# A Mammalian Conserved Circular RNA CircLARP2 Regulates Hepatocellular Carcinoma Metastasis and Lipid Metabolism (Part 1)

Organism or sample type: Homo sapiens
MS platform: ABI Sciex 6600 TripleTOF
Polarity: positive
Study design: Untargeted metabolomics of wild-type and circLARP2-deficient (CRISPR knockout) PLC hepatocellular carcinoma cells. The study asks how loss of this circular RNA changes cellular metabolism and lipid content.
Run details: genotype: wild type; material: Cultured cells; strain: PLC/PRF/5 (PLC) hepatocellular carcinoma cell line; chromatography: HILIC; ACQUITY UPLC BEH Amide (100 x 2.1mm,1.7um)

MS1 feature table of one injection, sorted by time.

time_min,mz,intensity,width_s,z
12.11,1490.905,1.7e7,7,1
12.11,1311.849,1.3e7,7,1
12.11,1485.948,8.5e6,8,1
12.11,1333.832,8.0e6,7,1
12.11,1450.912,6.5e6,7,1
12.11,739.569,4.8e6,5,1
12.11,1594.211,3.6e6,9,1
12.11,1513.985,3.1e6,7,1
12.11,366.139,1.9e6,7,-
12.12,958.717,9.3e6,7,1
12.12,790.655,9.2e6,8,1
12.12,628.601,6.0e6,8,-
12.12,616.602,5.0e6,6,1
12.12,1630.976,2.0e6,7,1
12.13,808.664,8.4e6,9,-
12.13,870.633,4.6e6,15,1
12.13,940.706,4.5e6,6,1
12.13,980.699,3.7e6,6,1
12.13,811.599,2.7e6,8,-
12.14,1257.784,2.4e6,7,1
12.14,991.747,2.1e6,6,-
12.17,1265.844,1.8e7,8,1
12.17,781.592,8.0e6,19,-
12.17,831.652,5.7e6,12,1
12.17,818.641,5.0e6,9,1
12.17,809.669,4.8e6,7,1
12.17,666.638,3.5e6,8,1
12.17,629.605,3.0e6,8,-
12.17,932.702,2.1e6,5,-
12.19,768.586,1.4e7,11,1
12.19,632.632,8.6e6,8,1
12.19,823.648,8.3e6,3,-
12.19,385.273,7.9e6,11,1
12.19,794.685,4.9e6,7,1
12.19,990.743,4.4e6,7,-
12.19,625.518,4.3e6,5,1
12.19,642.544,3.8e6,6,1
12.19,647.500,2.4e6,9,-
12.20,1287.826,6.6e6,6,1
12.20,1247.834,4.5e6,8,1
12.20,1560.223,1.9e6,6,1
12.21,831.693,2.9e7,10,1
12.21,820.617,1.2e7,21,-
12.21,1571.277,7.3e6,7,1
12.21,764.637,6.6e6,6,1
12.21,1518.214,3.5e6,8,1
12.21,838.626,3.2e6,6,-
12.21,651.534,2.3e6,6,-
12.21,781.656,2.0e6,7,-
12.21,603.590,1.8e6,5,-
12.22,742.573,1.6e7,9,1
12.22,805.678,3.5e6,6,1
12.22,1570.250,2.8e6,7,-
12.22,1600.255,2.0e6,6,1
12.22,830.604,2.0e6,8,1
12.23,1544.235,1.4e7,8,1
12.23,892.676,7.6e6,14,1
12.23,810.573,7.1e6,7,1
12.23,852.674,5.9e6,9,1
12.23,1574.245,3.9e6,6,1
12.23,735.529,3.3e6,7,1
12.23,1566.209,2.5e6,5,1
12.23,668.560,1.8e6,6,-
12.25,824.611,1.2e7,8,1
12.25,795.633,7.1e6,5,-
12.25,734.566,5.5e6,12,1
12.25,844.616,3.3e6,8,1
12.25,851.629,2.8e6,10,-
12.26,1158.806,5.4e6,4,1
12.27,657.580,3.2e6,10,1
12.27,1192.838,3.2e6,7,1
12.27,603.495,2.9e6,7,-
12.29,1175.812,3.0e7,7,1
12.29,825.685,2.0e7,8,-
12.29,780.588,1.7e7,18,-
12.29,1520.235,7.6e6,5,1
12.29,1213.767,3.4e6,8,1
12.29,663.570,2.8e6,5,1
12.29,835.665,2.7e6,10,-
12.29,826.571,2.5e6,9,1
12.29,957.738,1.9e6,6,-
12.30,771.606,2.4e7,8,-
12.30,814.685,1.0e7,14,1
12.30,1220.870,3.7e6,9,1
12.30,827.691,3.3e6,10,-
12.30,1496.233,2.1e6,4,1
12.32,1054.705,2.5e6,4,1
12.32,590.548,2.0e6,6,1
12.33,1171.778,2.1e7,8,1
12.33,826.688,1.1e7,9,-
12.33,568.565,1.0e7,6,1
12.33,1149.797,1.0e7,8,1
12.33,626.586,6.9e6,8,1
12.33,282.278,4.8e6,7,-
12.33,610.623,4.1e6,6,1
12.33,310.310,4.0e6,7,-
12.33,629.510,3.7e6,6,-
12.33,666.580,3.6e6,8,1
12.33,675.531,3.0e6,9,1
12.33,1131.785,2.8e6,4,-
